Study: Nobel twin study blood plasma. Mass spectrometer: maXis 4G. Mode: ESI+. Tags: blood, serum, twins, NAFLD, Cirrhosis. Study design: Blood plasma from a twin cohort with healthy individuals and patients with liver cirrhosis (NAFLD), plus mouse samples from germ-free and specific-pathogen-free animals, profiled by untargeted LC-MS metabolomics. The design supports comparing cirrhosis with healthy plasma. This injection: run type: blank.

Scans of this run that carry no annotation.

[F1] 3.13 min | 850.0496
850.046 <214> | 809.004 <152> | 807.998 <1000> | 807.924 <107> | 693.991 <81> | 675.994 <48> | 616.789 <36> | 563.973 <43> | 501.019 <41> | 411.972 <34> | 357.946 <40> | 330.988 <31> | 308.972 <32> | 245.945 <30> | 233.904 <30> | 227.933 <47>

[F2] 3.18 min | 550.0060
535.992 <212> | 527.494 <374> | 526.994 <1000> | 510.007 <357> | 507.503 <481> | 498.726 <216> | 498.484 <357> | 434.064 <191> | 434.039 <183> | 425.168 <166> | 306.773 <174> | 295.188 <166> | 270.001 <208> | 263.134 <187> | 252.933 <208> | 227.928 <183> | 179.017 <212> | 115.960 <291>

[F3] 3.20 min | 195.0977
195.101 <1000> | 193.058 <197> | 181.132 <324> | 155.002 <176> | 138.064 <282> | 136.049 <282> | 136.007 <218> | 135.071 <225> | 135.004 <204> | 134.968 <352> | 125.090 <239> | 121.158 <246> | 121.057 <239> | 117.995 <92> | 93.069 <211>

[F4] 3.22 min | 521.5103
508.007 <188> | 507.496 <1000> | 499.497 <183> | 498.988 <188> | 498.490 <918> | 492.491 <192> | 442.486 <197> | 418.789 <178> | 395.472 <183> | 347.178 <202> | 317.807 <197> | 309.094 <202> | 247.054 <178> | 229.931 <183> | 229.875 <260> | 221.143 <192> | 173.993 <197> | 95.007 <197>

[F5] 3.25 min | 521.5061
508.007 <337> | 507.498 <1000> | 498.985 <137> | 498.497 <450> | 498.405 <144> | 484.952 <158> | 442.472 <134> | 428.042 <148> | 414.482 <131> | 397.882 <137> | 339.983 <179> | 321.934 <151> | 321.113 <151> | 289.006 <182> | 284.875 <151> | 247.932 <148> | 212.070 <127> | 194.101 <158>

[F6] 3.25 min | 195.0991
195.097 <1000> | 184.954 <124> | 183.093 <196> | 179.064 <116> | 171.969 <127> | 154.992 <84> | 154.965 <135> | 153.037 <156> | 151.939 <142> | 149.004 <120> | 138.066 <47> | 137.135 <95> | 136.048 <269> | 135.044 <247> | 113.938 <109> | 105.995 <182> | 95.046 <124> | 90.902 <109>

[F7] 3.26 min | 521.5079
509.493 <168> | 508.500 <254> | 508.007 <286> | 507.501 <696> | 499.001 <176> | 498.495 <1000> | 489.498 <107> | 473.995 <107> | 473.483 <124> | 456.986 <130> | 444.083 <107> | 314.815 <104> | 295.994 <133> | 250.907 <118> | 247.938 <142> | 244.931 <133> | 241.104 <104> | 219.072 <124>

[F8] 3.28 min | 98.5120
96.031 <181> | 96.006 <243> | 87.003 <1000> | 81.033 <169>

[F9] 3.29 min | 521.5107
518.974 <73> | 516.990 <113> | 509.027 <119> | 508.006 <181> | 507.496 <1000> | 498.999 <71> | 498.493 <431> | 478.873 <71> | 451.995 <155> | 448.549 <117> | 404.919 <87> | 372.209 <69> | 319.891 <81> | 305.981 <85> | 300.992 <69> | 279.116 <73> | 219.919 <95> | 198.996 <71>

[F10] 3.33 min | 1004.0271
1000.487 <82> | 945.987 <78> | 944.998 <164> | 943.990 <1000> | 922.008 <70> | 807.983 <74> | 797.439 <91> | 794.429 <74> | 565.887 <74> | 468.236 <76> | 437.026 <76> | 406.822 <72> | 406.161 <84> | 405.158 <84> | 261.132 <84> | 228.888 <80> | 84.024 <88> | 83.021 <114>

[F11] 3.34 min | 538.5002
520.027 <99> | 510.007 <293> | 508.005 <331> | 507.497 <1000> | 499.768 <97> | 498.490 <258> | 477.143 <113> | 451.486 <116> | 417.318 <116> | 314.062 <99> | 284.939 <108> | 265.033 <91> | 229.928 <105> | 216.143 <116> | 199.032 <110> | 150.934 <99> | 95.013 <167> | 76.999 <99>

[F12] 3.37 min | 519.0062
516.338 <146> | 507.491 <732> | 502.183 <201> | 499.306 <163> | 498.992 <264> | 498.491 <1000> | 484.191 <205> | 475.492 <146> | 470.559 <222> | 454.202 <146> | 432.983 <151> | 382.985 <142> | 321.932 <293> | 299.121 <151> | 284.757 <151> | 262.974 <151> | 188.960 <151> | 139.039 <155>

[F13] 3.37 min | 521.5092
516.509 <160> | 509.910 <134> | 508.498 <153> | 507.496 <1000> | 504.978 <157> | 499.016 <183> | 498.487 <336> | 498.450 <160> | 480.484 <269> | 479.484 <224> | 460.499 <291> | 394.248 <164> | 368.899 <138> | 287.100 <168> | 273.932 <187> | 266.966 <183> | 175.024 <183> | 174.912 <142>

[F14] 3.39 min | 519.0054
516.879 <148> | 510.005 <152> | 507.502 <1000> | 498.997 <389> | 498.665 <188> | 498.495 <533> | 498.407 <148> | 478.116 <184> | 465.032 <156> | 386.983 <184> | 360.921 <205> | 343.876 <188> | 326.944 <164> | 222.909 <160> | 179.039 <234> | 167.074 <152> | 162.972 <148> | 84.081 <172>

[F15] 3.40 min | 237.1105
237.108 <1000> | 233.052 <75> | 232.925 <131> | 231.991 <88> | 214.072 <120> | 206.125 <85> | 201.083 <131> | 196.056 <91> | 195.097 <88> | 195.059 <99> | 193.043 <109> | 192.107 <80> | 191.070 <93> | 177.086 <99> | 154.996 <101> | 139.976 <80> | 134.971 <99> | 98.986 <104>

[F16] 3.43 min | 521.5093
510.505 <160> | 507.990 <408> | 507.501 <792> | 499.715 <170> | 499.058 <189> | 498.991 <354> | 498.491 <1000> | 451.497 <248> | 414.155 <175> | 411.716 <170> | 389.031 <184> | 363.026 <160> | 302.888 <155> | 301.215 <170> | 248.935 <267> | 206.987 <155> | 169.011 <170> | 157.015 <257>

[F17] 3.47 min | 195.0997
195.096 <1000> | 188.963 <205> | 177.123 <114> | 176.018 <155> | 172.980 <300> | 172.129 <200> | 171.035 <191> | 170.975 <141> | 167.027 <123> | 153.023 <145> | 149.054 <227> | 137.099 <186> | 136.960 <150> | 135.045 <455> | 125.097 <168> | 123.109 <164> | 111.083 <200> | 93.032 <141>

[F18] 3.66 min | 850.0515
850.054 <203> | 809.007 <220> | 808.000 <1000> | 650.092 <51> | 563.956 <52> | 543.982 <94> | 490.987 <53> | 431.939 <83> | 411.946 <96> | 404.933 <52> | 319.935 <61> | 299.928 <77> | 281.977 <53> | 245.937 <75> | 213.910 <51> | 212.910 <50> | 167.934 <70> | 92.032 <49>

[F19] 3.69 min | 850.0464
850.048 <242> | 819.097 <57> | 809.994 <65> | 809.002 <256> | 808.939 <51> | 808.004 <1000> | 807.917 <47> | 694.008 <85> | 577.505 <46> | 563.980 <53> | 300.933 <51> | 290.962 <43> | 284.739 <44> | 228.909 <55> | 227.932 <51> | 222.913 <42> | 206.910 <39> | 175.988 <49>

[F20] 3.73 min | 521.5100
516.501 <160> | 508.510 <180> | 508.003 <262> | 507.506 <492> | 507.456 <176> | 503.975 <156> | 498.495 <1000> | 491.303 <131> | 489.482 <143> | 480.483 <213> | 451.476 <225> | 323.073 <143> | 299.970 <160> | 254.898 <131> | 229.094 <139> | 214.917 <135> | 191.110 <139> | 95.000 <148>

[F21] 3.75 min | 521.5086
507.495 <614> | 498.495 <1000> | 480.481 <133> | 429.034 <130> | 389.033 <126> | 379.164 <140> | 367.209 <147> | 363.125 <151> | 336.954 <147> | 321.971 <189> | 321.011 <197> | 236.985 <140> | 229.922 <207> | 202.104 <193> | 198.861 <130> | 195.084 <130> | 195.031 <130> | 95.011 <158>

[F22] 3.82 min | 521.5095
507.501 <541> | 499.493 <205> | 498.493 <1000> | 489.967 <124> | 480.490 <180> | 438.029 <134> | 431.449 <124> | 430.435 <170> | 412.028 <194> | 391.743 <173> | 337.956 <148> | 334.771 <184> | 323.194 <159> | 256.965 <134> | 255.099 <141> | 216.953 <254> | 203.038 <148> | 187.116 <124>

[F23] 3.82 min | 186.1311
181.129 <389> | 181.041 <139> | 169.016 <134> | 165.066 <213> | 164.051 <171> | 163.115 <1000> | 160.039 <245> | 159.968 <171> | 159.010 <139> | 145.106 <560> | 143.998 <185> | 134.966 <157> | 127.095 <162> | 125.967 <139> | 121.067 <190> | 115.964 <181> | 84.959 <319> | 75.024 <130>

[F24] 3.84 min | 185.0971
182.130 <340> | 181.127 <76> | 163.116 <1000> | 161.971 <177> | 161.109 <181> | 156.077 <155> | 150.980 <166> | 146.959 <121> | 145.953 <147> | 143.006 <268> | 139.078 <102> | 128.965 <68> | 127.063 <174> | 124.022 <128> | 115.999 <147> | 84.959 <721> | 77.007 <234> | 76.928 <72>

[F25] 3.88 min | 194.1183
194.119 <1000> | 190.967 <84> | 178.987 <168> | 177.122 <136> | 176.928 <188> | 171.051 <224> | 170.975 <104> | 166.066 <112> | 165.056 <156> | 164.061 <132> | 161.049 <132> | 149.021 <140> | 148.936 <96> | 135.986 <132> | 135.046 <260> | 124.072 <184> | 89.062 <160> | 80.946 <96>

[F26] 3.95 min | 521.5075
519.002 <140> | 516.511 <192> | 510.015 <126> | 508.003 <591> | 507.502 <843> | 504.241 <189> | 498.975 <189> | 498.501 <1000> | 447.250 <129> | 383.069 <189> | 377.149 <122> | 367.033 <140> | 339.001 <154> | 261.009 <136> | 252.891 <154> | 245.071 <126> | 191.149 <133> | 99.042 <175>

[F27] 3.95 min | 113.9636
113.964 <1000> | 111.968 <109>

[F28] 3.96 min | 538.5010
528.504 <161> | 508.505 <192> | 507.505 <1000> | 498.992 <290> | 498.493 <688> | 474.916 <165> | 454.931 <232> | 450.959 <161> | 445.819 <179> | 395.487 <250> | 384.373 <170> | 255.215 <156> | 244.022 <188> | 229.925 <201> | 194.991 <174> | 189.039 <179> | 168.972 <165> | 102.022 <183>

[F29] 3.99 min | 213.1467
213.147 <1000> | 211.046 <48> | 200.103 <46> | 196.081 <52> | 195.119 <56> | 194.908 <45> | 172.962 <45> | 164.057 <49> | 155.105 <56> | 150.972 <42> | 143.996 <118> | 137.133 <59> | 137.091 <55> | 131.932 <45> | 126.996 <49> | 123.082 <45> | 111.080 <65> | 107.085 <56>

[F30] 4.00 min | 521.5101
519.281 <242> | 509.993 <123> | 508.003 <198> | 507.500 <1000> | 498.702 <83> | 498.499 <426> | 481.305 <79> | 480.997 <115> | 480.459 <90> | 480.407 <86> | 455.943 <92> | 451.021 <81> | 448.094 <100> | 415.062 <98> | 348.049 <102> | 238.958 <92> | 157.105 <83> | 142.044 <75>

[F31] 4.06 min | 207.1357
207.136 <1000> | 193.050 <132> | 191.069 <88> | 182.120 <148> | 172.013 <120> | 165.120 <63> | 160.044 <85> | 132.001 <82> | 129.085 <95> | 106.990 <35> | 82.025 <85>

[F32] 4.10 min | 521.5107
519.014 <139> | 508.500 <176> | 508.004 <238> | 507.495 <1000> | 499.100 <179> | 498.501 <377> | 480.469 <121> | 454.944 <161> | 430.963 <121> | 385.475 <125> | 377.005 <194> | 360.003 <121> | 341.248 <165> | 330.409 <220> | 257.968 <135> | 235.932 <165> | 197.053 <157> | 131.003 <117>

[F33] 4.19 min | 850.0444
850.054 <203> | 809.005 <333> | 808.004 <1000> | 772.696 <62> | 761.651 <78> | 712.427 <68> | 675.975 <178> | 655.987 <68> | 649.257 <65> | 648.883 <64> | 500.814 <65> | 431.949 <67> | 319.933 <97> | 246.920 <87> | 232.924 <96> | 227.923 <91> | 212.919 <61> | 84.046 <61>

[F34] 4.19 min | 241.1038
241.103 <1000> | 239.036 <234> | 238.047 <135> | 218.028 <117> | 217.138 <172> | 217.048 <164> | 216.993 <128> | 205.159 <113> | 203.178 <146> | 195.134 <124> | 191.968 <208> | 185.005 <117> | 181.067 <139> | 177.123 <117> | 172.992 <117> | 131.974 <226> | 123.078 <102> | 105.932 <161>

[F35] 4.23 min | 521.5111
511.035 <234> | 508.018 <356> | 507.497 <1000> | 499.510 <194> | 498.498 <905> | 483.090 <153> | 451.491 <590> | 434.921 <176> | 364.112 <243> | 321.928 <180> | 313.207 <140> | 290.924 <144> | 289.021 <162> | 266.988 <171> | 238.952 <221> | 229.924 <216> | 150.963 <140> | 141.114 <140>

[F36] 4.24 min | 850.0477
850.044 <445> | 809.012 <274> | 808.002 <1000> | 736.625 <69> | 708.779 <39> | 660.969 <39> | 583.981 <58> | 459.007 <39> | 452.958 <48> | 338.883 <41> | 319.936 <82> | 315.871 <39> | 275.129 <41> | 248.914 <43> | 245.937 <78> | 228.906 <40> | 227.923 <83> | 129.015 <45>

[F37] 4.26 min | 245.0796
230.004 <239> | 229.045 <293> | 220.030 <489> | 211.980 <402> | 203.064 <326> | 200.209 <272> | 192.990 <283> | 189.117 <391> | 187.012 <391> | 175.975 <370> | 172.026 <391> | 164.983 <272> | 150.967 <239> | 124.087 <1000> | 80.948 <348>

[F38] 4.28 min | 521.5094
509.991 <149> | 507.497 <545> | 498.496 <1000> | 484.225 <162> | 481.002 <230> | 463.965 <167> | 463.904 <185> | 446.948 <185> | 413.943 <225> | 401.978 <144> | 348.941 <144> | 280.143 <198> | 274.966 <216> | 234.968 <167> | 232.937 <261> | 227.927 <158> | 212.918 <383> | 131.065 <153>

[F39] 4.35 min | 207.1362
207.136 <1000> | 202.982 <58> | 191.940 <78> | 186.108 <52> | 185.022 <87> | 184.985 <93> | 182.129 <107> | 175.082 <133> | 174.072 <110> | 166.186 <52> | 164.118 <87> | 161.128 <61> | 149.014 <72> | 147.025 <78> | 146.108 <122> | 138.950 <93> | 125.984 <101> | 111.042 <130>

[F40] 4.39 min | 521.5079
507.496 <1000> | 504.272 <162> | 503.181 <162> | 500.961 <153> | 498.494 <852> | 450.288 <176> | 434.983 <181> | 424.872 <153> | 353.197 <282> | 284.999 <185> | 279.078 <176> | 277.828 <185> | 271.937 <171> | 250.903 <194> | 191.032 <148> | 168.934 <171> | 138.901 <148> | 123.075 <190>

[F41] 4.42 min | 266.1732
266.175 <1000> | 263.938 <60> | 255.165 <60> | 250.854 <83> | 247.894 <139> | 244.974 <128> | 242.980 <143> | 241.120 <192> | 239.070 <147> | 215.023 <90> | 212.047 <143> | 210.943 <128> | 208.968 <154> | 206.913 <83> | 206.009 <143> | 197.106 <94> | 184.999 <109> | 181.920 <86>

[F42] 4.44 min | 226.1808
226.182 <1000> | 224.281 <222> | 209.143 <230> | 208.962 <201> | 204.969 <180> | 200.023 <167> | 180.171 <230> | 168.114 <146> | 163.028 <151> | 161.971 <151> | 156.980 <205> | 150.124 <188> | 145.104 <251> | 140.997 <155> | 133.103 <146> | 116.003 <159> | 107.087 <146> | 90.972 <151>

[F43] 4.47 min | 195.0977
195.098 <1000> | 190.963 <561> | 186.002 <184> | 164.058 <367> | 159.009 <204> | 155.074 <367> | 154.978 <133> | 153.016 <337> | 142.968 <306> | 139.112 <184> | 135.044 <367> | 112.997 <439> | 80.952 <398>

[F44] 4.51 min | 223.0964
216.971 <343> | 209.015 <179> | 207.028 <219> | 200.927 <184> | 200.115 <229> | 198.993 <249> | 185.109 <179> | 181.084 <1000> | 181.021 <184> | 177.057 <577> | 167.042 <189> | 163.009 <254> | 157.979 <259> | 149.024 <463> | 131.002 <209> | 109.063 <259> | 95.049 <254> | 75.020 <174>

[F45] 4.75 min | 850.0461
850.059 <159> | 809.002 <132> | 808.003 <1000> | 720.147 <50> | 675.982 <165> | 647.754 <58> | 469.264 <81> | 306.182 <65> | 299.930 <56> | 295.083 <59> | 249.119 <56> | 248.914 <74> | 236.965 <72> | 227.925 <52> | 185.094 <59> | 175.990 <118> | 112.088 <66> | 83.019 <50>

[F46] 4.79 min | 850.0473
850.042 <193> | 809.019 <115> | 808.000 <1000> | 781.053 <52> | 755.554 <46> | 730.100 <41> | 675.975 <83> | 523.942 <75> | 483.913 <42> | 475.956 <57> | 451.948 <43> | 391.069 <48> | 317.936 <42> | 258.971 <48> | 167.022 <53> | 129.102 <74> | 127.088 <46> | 115.982 <38>

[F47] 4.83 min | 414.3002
414.296 <1000> | 395.021 <190> | 386.449 <181> | 358.889 <244> | 349.113 <217> | 340.213 <231> | 303.118 <240> | 289.932 <226> | 269.091 <186> | 243.157 <262> | 229.195 <186> | 209.956 <181> | 201.164 <290> | 157.101 <190> | 149.133 <217> | 140.984 <190> | 115.055 <172> | 76.040 <190>

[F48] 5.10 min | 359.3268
359.331 <1000> | 333.995 <161> | 330.928 <186> | 325.202 <221> | 305.018 <246> | 300.243 <201> | 256.163 <211> | 242.023 <206> | 241.238 <286> | 240.232 <869> | 239.032 <146> | 235.182 <176> | 186.924 <206> | 178.135 <166> | 151.073 <146> | 147.984 <266> | 96.922 <156> | 82.027 <196>

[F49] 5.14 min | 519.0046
507.501 <1000> | 498.485 <229> | 498.396 <209> | 484.952 <224> | 459.802 <264> | 417.106 <174> | 407.980 <169> | 374.957 <189> | 368.885 <179> | 356.908 <199> | 344.840 <174> | 318.184 <219> | 274.910 <189> | 218.869 <169> | 186.952 <209> | 184.100 <184> | 184.079 <244> | 174.995 <224>

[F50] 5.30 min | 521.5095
508.008 <181> | 507.489 <1000> | 499.005 <169> | 498.498 <281> | 479.253 <117> | 451.676 <135> | 442.476 <112> | 421.884 <103> | 374.085 <103> | 351.120 <129> | 330.975 <115> | 295.733 <106> | 295.185 <132> | 286.984 <106> | 261.771 <112> | 227.923 <115> | 178.974 <126> | 83.087 <109>

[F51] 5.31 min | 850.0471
850.035 <176> | 809.001 <154> | 807.999 <1000> | 807.357 <52> | 690.577 <51> | 677.109 <45> | 675.988 <73> | 602.623 <48> | 583.967 <65> | 328.225 <49> | 245.936 <54> | 236.960 <72> | 233.972 <46> | 228.910 <72> | 227.925 <102> | 212.912 <58> | 204.085 <46> | 177.013 <51>

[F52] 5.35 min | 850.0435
850.041 <228> | 809.011 <96> | 808.002 <1000> | 783.482 <42> | 675.966 <106> | 635.965 <37> | 523.974 <55> | 458.902 <43> | 431.944 <49> | 393.042 <37> | 368.969 <37> | 339.932 <41> | 283.911 <42> | 264.931 <41> | 233.099 <34> | 223.971 <45> | 215.970 <54> | 207.927 <47>

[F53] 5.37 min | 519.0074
508.005 <355> | 507.501 <1000> | 498.999 <355> | 498.470 <206> | 493.134 <162> | 480.483 <175> | 478.007 <219> | 425.886 <158> | 424.460 <237> | 396.932 <202> | 390.959 <197> | 320.146 <189> | 305.976 <211> | 296.814 <184> | 277.077 <162> | 170.996 <184> | 167.070 <202> | 86.096 <167>

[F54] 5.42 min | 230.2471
230.251 <1000> | 221.031 <132> | 216.012 <84> | 212.237 <69> | 203.024 <86> | 185.099 <76> | 175.078 <51> | 171.103 <115> | 161.021 <79> | 146.996 <74> | 113.969 <84> | 94.962 <102> | 87.952 <97> | 85.102 <89>

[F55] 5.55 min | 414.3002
414.297 <1000> | 325.193 <65> | 322.251 <90> | 306.771 <61> | 297.214 <62> | 229.163 <71> | 229.044 <61> | 217.172 <61> | 215.180 <82> | 201.161 <134> | 175.145 <115> | 165.051 <70> | 161.136 <80> | 158.079 <80> | 133.102 <61> | 131.085 <61> | 121.100 <70> | 106.074 <71>

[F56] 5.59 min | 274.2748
274.277 <1000> | 267.067 <90> | 256.252 <87> | 255.233 <183> | 232.958 <67> | 202.084 <70> | 200.115 <90> | 176.977 <55> | 137.124 <32> | 131.083 <107> | 130.932 <90> | 106.095 <81> | 90.978 <165>

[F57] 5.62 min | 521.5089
507.989 <178> | 507.687 <174> | 507.491 <1000> | 499.004 <386> | 498.484 <382> | 483.657 <154> | 442.488 <154> | 427.067 <154> | 415.277 <147> | 373.843 <208> | 354.997 <185> | 292.923 <154> | 280.925 <147> | 184.072 <293> | 149.139 <147> | 136.005 <185> | 117.998 <143> | 108.095 <151>

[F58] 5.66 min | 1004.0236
999.639 <129> | 993.075 <210> | 989.518 <150> | 985.152 <141> | 945.009 <162> | 943.992 <1000> | 799.664 <132> | 777.699 <174> | 646.634 <132> | 633.380 <138> | 564.282 <114> | 440.725 <111> | 291.195 <147> | 230.111 <156> | 142.934 <153> | 132.073 <114> | 102.062 <117> | 86.098 <132>

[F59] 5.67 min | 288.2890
288.292 <1000> | 270.086 <40> | 254.019 <32> | 245.062 <56> | 236.985 <45> | 228.980 <43> | 218.885 <33> | 215.062 <51> | 212.849 <36> | 204.961 <39> | 197.013 <45> | 188.997 <63> | 170.995 <32> | 122.084 <44> | 106.086 <131> | 97.100 <43> | 88.074 <86> | 85.064 <35>

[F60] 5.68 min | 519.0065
516.469 <237> | 507.495 <821> | 498.495 <1000> | 472.130 <188> | 451.028 <192> | 447.293 <170> | 442.532 <170> | 438.856 <174> | 357.016 <156> | 322.200 <165> | 267.928 <183> | 225.037 <156> | 222.881 <179> | 215.135 <156> | 211.941 <174> | 149.020 <156> | 143.094 <183> | 140.065 <179>

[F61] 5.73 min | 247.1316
247.134 <1000> | 243.056 <150> | 236.132 <189> | 223.064 <180> | 217.066 <124> | 195.132 <189> | 189.119 <133> | 188.992 <90> | 187.978 <142> | 181.040 <146> | 171.142 <129> | 164.115 <206> | 163.026 <82> | 148.088 <77> | 138.898 <103> | 126.057 <120> | 125.094 <137> | 124.085 <661>

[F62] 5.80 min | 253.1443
253.144 <1000> | 250.946 <52> | 237.181 <51> | 234.159 <53> | 230.048 <49> | 229.011 <49> | 226.152 <160> | 225.148 <415> | 220.144 <72> | 219.176 <53> | 218.160 <63> | 210.965 <60> | 195.100 <75> | 192.843 <57> | 168.013 <51> | 155.070 <49> | 115.035 <52> | 83.080 <44>

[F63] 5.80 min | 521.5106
516.498 <260> | 507.505 <551> | 499.002 <458> | 498.491 <1000> | 482.990 <194> | 459.318 <150> | 454.932 <185> | 452.840 <176> | 404.945 <145> | 379.032 <220> | 298.061 <167> | 279.148 <172> | 247.936 <163> | 238.955 <185> | 232.841 <176> | 227.927 <181> | 167.010 <181> | 80.949 <141>

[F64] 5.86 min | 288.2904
288.286 <1000> | 277.181 <78> | 244.943 <73> | 201.062 <78> | 174.957 <111> | 163.960 <127> | 137.132 <49> | 136.998 <62> | 102.056 <80> | 88.078 <137>

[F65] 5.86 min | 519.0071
519.007 <154> | 516.516 <208> | 507.498 <1000> | 498.485 <285> | 494.942 <213> | 480.482 <226> | 451.496 <149> | 437.295 <195> | 407.860 <149> | 399.091 <172> | 361.871 <154> | 338.985 <163> | 322.863 <163> | 250.918 <163> | 230.245 <163> | 196.094 <163> | 175.908 <177> | 95.009 <149>

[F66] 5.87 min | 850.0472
850.052 <135> | 809.001 <272> | 808.001 <1000> | 740.720 <60> | 540.806 <75> | 486.994 <84> | 438.185 <78> | 314.941 <64> | 254.960 <66> | 248.912 <72> | 246.915 <66> | 245.940 <81> | 220.080 <60> | 217.139 <75> | 183.146 <61> | 167.938 <99> | 86.094 <66> | 84.043 <60>

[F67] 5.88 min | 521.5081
519.497 <172> | 507.501 <1000> | 498.484 <236> | 494.823 <172> | 454.938 <192> | 453.958 <241> | 443.470 <197> | 395.198 <153> | 352.905 <163> | 349.020 <153> | 330.914 <241> | 284.917 <172> | 262.077 <153> | 257.009 <246> | 229.984 <163> | 220.956 <153> | 184.074 <374> | 183.098 <251>

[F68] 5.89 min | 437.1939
437.191 <1000> | 405.235 <97> | 397.190 <155> | 376.901 <176> | 366.922 <104> | 357.060 <115> | 345.916 <112> | 315.987 <104> | 315.259 <90> | 302.776 <86> | 271.137 <94> | 268.056 <133> | 237.794 <144> | 231.136 <97> | 226.891 <130> | 215.896 <104> | 194.862 <119> | 188.032 <126>

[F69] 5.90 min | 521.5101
508.006 <190> | 507.499 <1000> | 506.494 <98> | 498.991 <199> | 498.487 <715> | 480.978 <139> | 473.072 <117> | 405.271 <114> | 391.838 <136> | 368.918 <108> | 339.875 <120> | 335.132 <127> | 301.072 <146> | 222.905 <108> | 202.106 <104> | 198.959 <114> | 85.068 <127> | 80.948 <120>

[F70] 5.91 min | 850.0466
850.043 <234> | 822.356 <71> | 811.019 <65> | 809.006 <124> | 808.004 <1000> | 675.984 <116> | 666.010 <59> | 534.366 <63> | 469.112 <70> | 411.952 <70> | 398.971 <60> | 348.249 <59> | 291.807 <74> | 288.014 <73> | 258.959 <79> | 247.937 <104> | 226.119 <81> | 84.041 <57>

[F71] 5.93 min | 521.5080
508.003 <191> | 507.498 <682> | 498.487 <1000> | 498.416 <127> | 494.959 <167> | 487.464 <93> | 447.252 <145> | 439.999 <108> | 434.134 <96> | 422.795 <99> | 395.978 <139> | 362.772 <108> | 321.929 <123> | 309.830 <133> | 287.088 <93> | 249.014 <99> | 229.922 <185> | 131.001 <99>

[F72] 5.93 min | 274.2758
256.258 <724> | 254.255 <448> | 253.008 <534> | 251.119 <362> | 231.068 <483> | 228.875 <603> | 221.993 <603> | 217.074 <345> | 215.012 <1000> | 191.038 <603> | 170.962 <603> | 159.103 <741> | 106.085 <879> | 99.985 <586> | 99.082 <707> | 99.042 <741>

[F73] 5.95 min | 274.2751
274.276 <1000> | 256.277 <108> | 255.132 <59> | 251.110 <74> | 239.170 <71> | 233.959 <57> | 229.997 <74> | 214.906 <84> | 174.841 <81> | 151.037 <61> | 149.014 <88> | 140.918 <98> | 122.975 <64> | 106.089 <133> | 88.073 <115> | 82.026 <49>

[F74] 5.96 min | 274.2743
274.278 <1000> | 256.246 <88> | 238.196 <91> | 235.056 <85> | 229.198 <82> | 210.965 <97> | 205.167 <94> | 199.109 <100> | 181.051 <53> | 174.990 <79> | 168.977 <47> | 137.096 <76> | 130.942 <79> | 99.986 <118>
